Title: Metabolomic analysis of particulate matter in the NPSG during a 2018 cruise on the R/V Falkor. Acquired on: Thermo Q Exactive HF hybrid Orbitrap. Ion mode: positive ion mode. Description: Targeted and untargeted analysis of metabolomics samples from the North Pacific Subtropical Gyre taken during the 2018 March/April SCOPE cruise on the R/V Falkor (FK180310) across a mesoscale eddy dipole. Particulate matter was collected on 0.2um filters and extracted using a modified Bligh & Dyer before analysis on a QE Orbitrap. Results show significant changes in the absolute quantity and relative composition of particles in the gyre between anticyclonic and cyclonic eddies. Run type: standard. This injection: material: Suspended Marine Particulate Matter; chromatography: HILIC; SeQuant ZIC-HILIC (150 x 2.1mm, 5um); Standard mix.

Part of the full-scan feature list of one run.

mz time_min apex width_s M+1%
313.095 1.80 2.8e5 9 -
188.092 1.80 2.5e5 7 -
263.118 1.80 2.3e5 9 -
303.113 1.80 1.7e5 12 -
158.081 1.80 1.6e5 5 -
357.154 1.80 1.4e5 8 -
243.084 1.80 1.1e5 5 -
392.289 1.80 1.0e5 39 -
301.097 1.80 8.1e4 16 -
173.117 1.80 6.4e4 10 -
374.217 1.80 6.3e4 14 -
432.280 1.82 2.4e5 7 -
229.172 1.82 1.1e5 9 -
637.308 1.82 8.1e4 6 -
242.139 1.82 7.3e4 110 -
277.199 1.82 6.6e4 13 -
271.115 1.83 2.6e5 8 -
191.107 1.83 8.3e4 125 -
316.175 1.83 7.2e4 96 -
122.105 1.83 6.4e4 19 -
294.191 1.85 3.4e5 7 -
388.254 1.85 3.2e5 6 -
132.132 1.85 3.1e5 6 -
135.102 1.85 2.9e5 6 -
119.071 1.85 2.6e5 6 -
136.157 1.85 2.5e5 6 -
266.160 1.85 1.9e5 13 -
151.112 1.85 1.7e5 449 -
310.186 1.85 1.6e5 10 -
322.150 1.85 1.3e5 11 -
332.170 1.85 1.3e5 32 -
289.097 1.85 1.2e5 8 -
128.107 1.85 1.1e5 28 -
113.096 1.85 1.1e5 125 -
241.118 1.85 8.8e4 5 -
222.149 1.85 6.8e4 29 -
208.163 1.85 6.2e4 5 -
129.055 1.86 2.5e5 8 -
135.117 1.86 1.1e5 361 -
73.065 1.86 8.6e4 39 -
